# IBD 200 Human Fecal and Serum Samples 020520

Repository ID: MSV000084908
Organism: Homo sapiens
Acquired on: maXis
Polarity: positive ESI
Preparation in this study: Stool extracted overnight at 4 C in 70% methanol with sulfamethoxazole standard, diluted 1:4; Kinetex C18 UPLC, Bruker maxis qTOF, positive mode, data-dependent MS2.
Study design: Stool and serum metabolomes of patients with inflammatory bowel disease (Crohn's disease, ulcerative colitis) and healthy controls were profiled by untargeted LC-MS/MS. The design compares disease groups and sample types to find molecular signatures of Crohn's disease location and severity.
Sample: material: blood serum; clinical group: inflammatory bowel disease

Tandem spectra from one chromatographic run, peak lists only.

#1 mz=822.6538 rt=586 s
184.0721   1000 | 185.0764   52 | 305.9768   87 | 761.5549   43 | 762.5730   66 | 773.5171   54 |
820.6132   95 | 822.6537   122

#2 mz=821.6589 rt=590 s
86.0970   43 | 89.0603   51 | 184.0734   1000 | 185.0783   88 | 638.5818   45 | 810.6020   44 |
818.5970   55 | 819.6071   58 | 821.6507   114

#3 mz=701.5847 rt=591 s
184.0732   873 | 252.2688   98 | 264.2685   1000 | 265.2719   170 | 282.2781   131 | 502.4980   84 |
503.5056   42 | 520.5081   239 | 521.5142   69 | 682.5609   80

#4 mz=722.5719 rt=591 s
151.0801   45 | 184.0726   1000 | 185.0769   99 | 189.1466   45 | 219.1299   48 | 272.1708   46 |
367.1812   45 | 439.2401   50 | 540.4692   205 | 542.4899   68 | 582.4408   57 | 664.4734   131 |
674.4084   45 | 685.4392   81

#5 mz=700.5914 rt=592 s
184.0727   979 | 185.0753   65 | 252.2683   98 | 264.2685   1000 | 265.2704   130 | 282.2786   135 |
502.4985   53 | 520.5046   134 | 521.5063   55 | 682.5673   68

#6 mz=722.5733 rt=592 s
87.0432   77 | 103.0775   64 | 146.9812   94 | 179.0657   71 | 184.0723   1000 | 185.0747   207 |
186.1261   85 | 539.5255   129 | 540.4773   188 | 664.4724   177 | 665.4358   55 | 685.4204   77

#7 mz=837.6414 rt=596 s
86.0959   54 | 146.9820   251 | 184.0724   1000 | 629.5513   81 | 650.5192   145 | 651.5314   254 |
652.5435   119 | 774.5110   148 | 775.5204   356 | 776.5283   126 | 777.5352   54 | 779.6135   49 |
782.5673   47 | 833.5866   271 | 834.5982   484 | 835.6021   367

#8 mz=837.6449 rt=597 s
86.0963   118 | 146.9805   293 | 184.0724   1000 | 185.0751   78 | 577.5284   60 | 629.5504   104 |
630.5496   59 | 650.5215   133 | 651.5300   291 | 652.5325   137 | 653.5472   53 | 774.5148   161 |
775.5262   379 | 776.5330   118 | 776.5988   53 | 777.5324   78 | 782.5645   83 | 833.5865   260 |
834.5994   568 | 835.6053   344

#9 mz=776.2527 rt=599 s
184.0725   1000 | 185.0757   78 | 223.0629   93 | 281.0479   64 | 297.0820   75 | 299.0603   115 |
355.0689   436 | 356.0686   156 | 357.0743   93 | 359.0280   98 | 371.1031   239 | 372.1017   44 |
373.1057   53 | 429.0883   65 | 430.0864   60 | 445.1205   53 | 598.5527   41 | 773.5845   50

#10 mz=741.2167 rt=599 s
147.0659   40 | 149.0427   156 | 184.0726   1000 | 221.0860   84 | 225.0388   62 | 239.0980   78 |
241.0920   61 | 281.0509   217 | 282.0489   41 | 285.0142   48 | 299.0609   276 | 300.0585   64 |
313.2708   47 | 341.0172   95 | 342.0209   76 | 355.0724   78 | 356.0746   43 | 357.0660   40 |
359.0251   91 | 415.0375   131 | 416.0365   67 | 429.0876   66 | 597.4894   146 | 598.4902   68

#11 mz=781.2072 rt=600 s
146.9796   83 | 184.0727   1000 | 357.0664   49 | 599.5021   60 | 723.4970   65

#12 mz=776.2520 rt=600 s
146.9839   57 | 184.0730   1000 | 185.0759   91 | 223.0632   139 | 224.0624   58 | 266.9987   50 |
281.0492   110 | 282.0554   53 | 297.0833   66 | 299.0622   231 | 300.0635   47 | 341.0165   90 |
342.0141   51 | 355.0697   665 | 356.0712   143 | 357.0664   113 | 359.0264   106 | 371.1006   273 |
372.1023   123 | 373.0946   67 | 415.0354   43 | 429.0861   130 | 430.0881   122 | 431.0858   95 |
445.1161   46 | 772.5999   56 | 774.6185   60

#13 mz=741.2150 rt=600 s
149.0424   67 | 184.0724   1000 | 185.0738   42 | 221.0830   43 | 281.0498   105 | 299.0611   128 |
341.0174   58 | 355.0643   42 | 359.0294   88 | 415.0371   49 | 597.4906   69 | 598.4901   41

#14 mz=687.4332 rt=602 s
184.0730   1000 | 185.0749   175 | 237.0730   196 | 356.0725   147 | 685.3402   151 | 685.4387   965

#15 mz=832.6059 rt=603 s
81.0707   44 | 86.0958   122 | 89.0580   58 | 146.9806   768 | 147.1042   46 | 184.0727   956 |
185.0748   100 | 191.1269   43 | 223.0926   49 | 341.3062   41 | 509.0695   46 | 627.5381   140 |
628.5381   112 | 629.5482   62 | 649.5215   832 | 650.5235   522 | 651.5294   551 | 652.5376   80 |
652.5921   53 | 772.5649   49 | 773.5099   1000 | 774.5093   438 | 774.5777   109 | 775.5215   605 |
776.5170   251 | 776.5925   55 | 777.5870   51 | 830.4138   43

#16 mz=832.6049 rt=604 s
86.0952   186 | 87.0991   57 | 134.0858   40 | 146.9813   494 | 184.0734   1000 | 341.3032   47 |
491.2687   56 | 506.3765   83 | 627.5443   144 | 629.5591   52 | 649.5162   871 | 650.5187   375 |
651.5347   666 | 652.5372   219 | 652.6169   56 | 773.5101   833 | 774.5162   369 | 775.4624   56 |
775.5258   528 | 776.5280   214 | 776.5997   85 | 777.5518   48 | 830.6091   48

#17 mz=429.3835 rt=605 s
95.0829   56 | 139.0764   41 | 145.1003   41 | 149.0957   190 | 151.0747   118 | 159.1166   46 |
163.1096   140 | 164.0811   43 | 165.0539   65 | 165.0903   1000 | 166.0947   156 | 167.0706   156 |
173.1275   58 | 175.1146   95 | 177.0884   195 | 179.1035   46 | 189.1317   45 | 191.1033   157 |
201.1271   44 | 203.1056   71 | 204.1134   49 | 205.1212   150 | 219.1352   87 | 221.1143   49 |
233.1543   54 | 427.3002   48

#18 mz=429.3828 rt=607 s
137.0950   55 | 149.0952   185 | 159.1176   57 | 163.1110   187 | 165.0901   1000 | 166.0938   101 |
167.0693   64 | 175.1109   70 | 177.0900   207 | 177.1286   51 | 191.1063   159 | 205.1209   183 |
219.1383   72 | 233.1520   47

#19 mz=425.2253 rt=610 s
81.0707   48 | 95.0830   96 | 124.1214   54 | 135.1138   55 | 149.0956   207 | 151.0742   49 |
163.1113   247 | 165.0904   1000 | 173.1011   46 | 174.1015   52 | 176.0827   59 | 177.0901   267 |
179.0738   60 | 179.1057   63 | 191.1065   192 | 205.1222   223 | 215.1418   85 | 251.1242   53 |
261.1810   53 | 267.1241   67

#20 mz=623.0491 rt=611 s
123.0389   45 | 311.9445   47 | 331.9528   112 | 351.9593   77 | 353.9616   41 | 393.9690   232 |
395.9622   94 | 413.9811   104 | 415.9688   99 | 455.9884   177 | 457.9797   44 | 475.9901   216 |
476.9909   56 | 477.9891   254 | 540.0060   1000 | 541.0060   120 | 558.0165   256 | 602.0222   62 |
621.4661   44

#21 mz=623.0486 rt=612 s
249.1098   48 | 289.9434   91 | 331.9547   139 | 351.9602   88 | 352.9442   63 | 353.9546   45 |
393.9756   144 | 413.9784   140 | 415.9759   144 | 455.9906   243 | 457.9836   73 | 476.0000   204 |
477.9896   325 | 540.0056   1000 | 541.0068   146 | 558.0184   363

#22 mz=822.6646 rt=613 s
86.1007   42 | 177.1124   44 | 184.0734   1000 | 185.0793   96 | 191.1273   51 | 638.5889   44 |
762.5286   62 | 766.6000   59 | 818.6091   107 | 822.6557   60

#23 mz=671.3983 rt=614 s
338.3365   986 | 339.1532   1000

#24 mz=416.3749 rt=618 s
123.0745   87 | 135.0825   65 | 150.0667   350 | 151.0742   1000 | 152.0776   252 | 163.1076   59 |
164.0798   48 | 177.0902   136 | 191.1061   140 | 205.1201   94

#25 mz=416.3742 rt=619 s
80.9464   49 | 122.0701   47 | 123.0795   115 | 150.0683   258 | 151.0741   1000 | 152.0781   146 |
177.0899   57 | 191.1061   152

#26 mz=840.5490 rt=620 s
80.9523   47 | 146.9801   90 | 184.0733   1000 | 185.0770   80 | 186.1297   46 | 315.7027   46 |
337.1881   47 | 528.3413   69 | 599.5004   85 | 654.5759   49 | 723.5093   103 | 778.6088   47 |
782.5705   329 | 783.5624   275 | 784.5777   75 | 836.6165   98 | 837.6168   164 | 837.6766   49

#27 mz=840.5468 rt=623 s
146.9780   67 | 184.0728   1000 | 185.0735   87 | 357.1931   51 | 425.1837   43 | 551.2712   44 |
653.5441   50 | 654.6029   46 | 723.4855   48 | 756.5490   51 | 768.4766   43 | 781.2061   46 |
782.5715   280 | 783.5740   92 | 784.5784   72 | 836.6057   151 | 836.6638   63 | 837.6644   60 |
838.4783   61 | 838.6488   60 | 840.5349   60

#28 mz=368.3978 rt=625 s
74.0594   397 | 83.0840   302 | 88.0751   1000 | 102.0900   741 | 107.0893   361 | 116.1065   449 |
121.0996   256 | 137.0587   321 | 146.0105   190 | 149.0201   203 | 197.0869   190 | 235.1367   197 |
242.2469   203 | 266.9957   239 | 312.3343   266

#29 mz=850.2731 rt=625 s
149.0495   57 | 184.0732   170 | 221.0796   50 | 223.0648   243 | 225.0403   110 | 281.0515   148 |
297.0867   152 | 299.0606   279 | 300.0609   79 | 301.0673   120 | 341.0183   207 | 355.0703   1000 |
356.0663   328 | 357.0712   217 | 358.0647   53 | 359.0308   115 | 360.0294   68 | 371.0995   934 |
372.1047   295 | 373.0977   214 | 374.1013   81 | 429.0887   348 | 430.0907   166 | 431.0833   125 |
445.1214   320 | 446.1211   154 | 503.1119   94 | 782.5661   72

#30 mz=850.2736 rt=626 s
73.0457   49 | 147.0645   51 | 184.0733   118 | 223.0631   188 | 224.0665   87 | 281.0504   203 |
285.0088   71 | 297.0811   80 | 298.0825   60 | 299.0591   213 | 300.0623   60 | 341.0161   137 |
355.0690   1000 | 356.0688   285 | 357.0680   133 | 358.0639   47 | 359.0270   172 | 360.0269   61 |
371.0989   806 | 372.1012   228 | 373.0969   133 | 429.0892   290 | 430.0865   155 | 431.0905   84 |
445.1165   268 | 446.1247   86 | 447.1143   68 | 503.1020   49

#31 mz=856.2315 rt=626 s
184.0713   816 | 223.0543   191 | 225.0629   481 | 282.0499   182 | 297.0825   455 | 299.0648   469 |
301.0583   269 | 305.9772   214 | 341.0155   189 | 343.0181   346 | 355.0759   658 | 356.0739   743 |
357.0672   1000 | 358.0732   326 | 361.0319   497 | 371.1027   665 | 372.1019   531 | 373.0983   620 |
374.0947   453 | 375.0891   257 | 430.0807   369 | 431.0862   401 | 445.1193   198 | 446.1204   214 |
447.1201   455 | 448.1186   271 | 799.5267   326 | 854.5793   319

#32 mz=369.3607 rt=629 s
67.0550   113 | 79.0539   180 | 81.0698   416 | 83.0856   184 | 91.0531   209 | 93.0690   351 |
95.0850   624 | 105.0691   419 | 107.0848   374 | 109.1006   631 | 119.0853   409 | 121.1002   258 |
123.1164   185 | 131.0852   137 | 133.1001   357 | 135.1161   413 | 145.0998   200 | 147.1158   1000 |
148.1197   121 | 149.1311   132 | 159.1165   171 | 161.1320   610 | 162.1345   99 | 173.1309   126 |
175.1469   175 | 187.1466   108 | 201.1622   136 | 215.1793   184

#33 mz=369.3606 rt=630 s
67.0533   88 | 69.0699   103 | 79.0544   135 | 81.0692   512 | 83.0849   153 | 91.0531   169 |
93.0693   216 | 95.0846   509 | 105.0694   401 | 107.0840   251 | 109.1006   482 | 119.0847   451 |
121.1002   297 | 123.1162   192 | 133.1004   347 | 135.1160   364 | 145.0998   128 | 147.1159   1000 |
149.1322   240 | 159.1166   162 | 161.1317   557 | 173.1308   98 | 175.1479   193 | 187.1459   105 |
189.1642   66 | 201.1640   144 | 215.1792   146 | 243.2111   88

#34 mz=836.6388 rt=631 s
86.0913   56 | 146.9810   96 | 184.0727   1000 | 185.0767   76 | 195.1406   47 | 649.5137   64 |
650.5155   48 | 651.5732   49 | 773.5165   79 | 775.5104   73 | 783.5656   47 | 832.5991   101 |
833.5809   171 | 834.5979   212 | 834.6698   52

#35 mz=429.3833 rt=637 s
109.1002   44 | 135.0806   48 | 137.0964   81 | 149.0941   76 | 163.1101   80 | 164.0821   323 |
165.0900   1000 | 166.0941   126 | 175.1105   61 | 177.0897   111 | 191.1050   106 | 205.1196   119

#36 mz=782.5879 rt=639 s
146.9814   281 | 184.0726   1000 | 185.0736   70 | 577.5214   71 | 578.5189   56 | 599.5053   198 |
600.5050   101 | 723.4948   162 | 724.4910   132 | 743.4557   45

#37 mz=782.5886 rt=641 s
124.0839   42 | 146.9811   326 | 184.0727   1000 | 577.5176   91 | 578.5245   62 | 598.5534   56 |
599.5043   156 | 600.5027   107 | 623.5020   55 | 645.4836   74 | 723.4930   288 | 724.5009   167 |
725.4976   59

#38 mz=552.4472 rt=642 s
109.0985   153 | 119.0847   273 | 121.1017   295 | 123.0407   100 | 133.0989   147 | 135.1154   87 |
143.0827   80 | 145.1009   186 | 147.1160   145 | 157.0994   182 | 158.1060   124 | 159.1153   117 |
171.1147   96 | 172.1193   82 | 173.1321   123 | 175.1473   245 | 177.1641   91 | 187.1476   85 |
195.1166   92 | 197.1297   90 | 209.1307   217 | 211.1507   129 | 237.1647   96 | 295.1463   81 |
323.1420   117 | 460.3735   231 | 461.3740   91 | 550.6288   1000

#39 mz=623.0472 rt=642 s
248.9821   54 | 287.9460   57 | 289.9420   69 | 297.0955   59 | 331.9571   66 | 333.9485   69 |
351.9553   84 | 353.9551   99 | 354.9446   61 | 393.9700   196 | 413.9797   55 | 415.9684   118 |
455.9867   72 | 458.0344   60 | 475.9958   96 | 477.9887   229 | 520.0399   59 | 540.0080   1000 |
541.0108   83 | 558.0167   288

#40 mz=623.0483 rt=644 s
121.0613   67 | 269.9297   64 | 289.9424   76 | 290.9454   62 | 329.9521   53 | 393.9709   95 |
395.9739   52 | 413.9787   89 | 415.9685   84 | 455.9830   211 | 457.9790   77 | 475.9906   245 |
477.9832   266 | 540.0065   1000 | 541.0057   128 | 558.0161   240 | 620.3824   53

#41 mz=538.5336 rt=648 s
221.1125   58 | 236.2378   89 | 237.1102   49 | 237.2306   48 | 252.2667   92 | 253.2747   49 |
256.2615   56 | 264.2678   1000 | 265.2702   153 | 282.2783   224 | 283.2870   49 | 536.6194   42

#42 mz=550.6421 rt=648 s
193.0801   1000 | 223.0885   509 | 237.1118   888 | 281.0497   664 | 319.1140   491 | 375.1194   491 |
379.2062   491 | 443.2384   569 | 547.3525   793 | 547.4612   621 | 548.3847   561

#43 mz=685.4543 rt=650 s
123.0401   457 | 137.0581   377 | 184.0710   1000 | 209.0797   382 | 210.0779   330 | 237.1075   377 |
237.1530   439 | 381.1896   467 | 681.8658   269

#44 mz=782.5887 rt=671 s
132.9888   103 | 146.9814   1000 | 164.0077   76 | 184.0739   559 | 223.0909   92 | 577.5162   383 |
578.5233   154 | 579.5317   74 | 599.5046   663 | 600.5098   169 | 601.5012   93 | 645.4789   181 |
663.4525   103 | 723.5006   991 | 724.4971   343 | 725.5065   86 | 743.4617   77

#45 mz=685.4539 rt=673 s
177.0877   700 | 184.0707   1000 | 197.0740   523 | 211.0934   592 | 397.2214   500

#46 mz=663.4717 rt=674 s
80.9469   45 | 123.0427   59 | 226.9535   66 | 237.1095   45 | 363.1764   51 | 439.2000   244 |
440.1993   45 | 495.2657   1000 | 496.2673   206 | 551.3322   691 | 552.3316   328 | 607.3895   476 |
608.3931   275 | 609.4039   59

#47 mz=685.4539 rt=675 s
685.4367   1000

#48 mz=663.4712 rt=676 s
383.1422   44 | 439.2022   238 | 440.2082   70 | 495.2655   1000 | 496.2675   437 | 497.2712   100 |
551.3273   636 | 552.3342   231 | 553.3357   63 | 607.3899   375 | 608.3911   152 | 609.3951   48

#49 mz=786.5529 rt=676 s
122.0955   294 | 124.0862   1000 | 125.0887   92 | 146.9813   153 | 164.0097   45 | 184.0717   180 |
495.2627   83 | 551.3286   214 | 552.3251   61 | 599.5014   44 | 600.4933   53 | 607.3885   358 |
608.3960   158 | 609.4026   46 | 645.4897   41 | 663.4534   371 | 664.4604   145 | 723.4901   48 |
724.4874   63 | 782.5679   113 | 783.5731   84 | 784.5740   57

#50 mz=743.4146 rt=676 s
80.0516   45 | 83.0595   78 | 181.0863   52 | 184.0701   188 | 226.9474   66 | 607.4032   54 |
685.4369   1000 | 686.4337   400 | 687.4568   54 | 740.8170   43

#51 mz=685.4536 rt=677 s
685.4370   1000
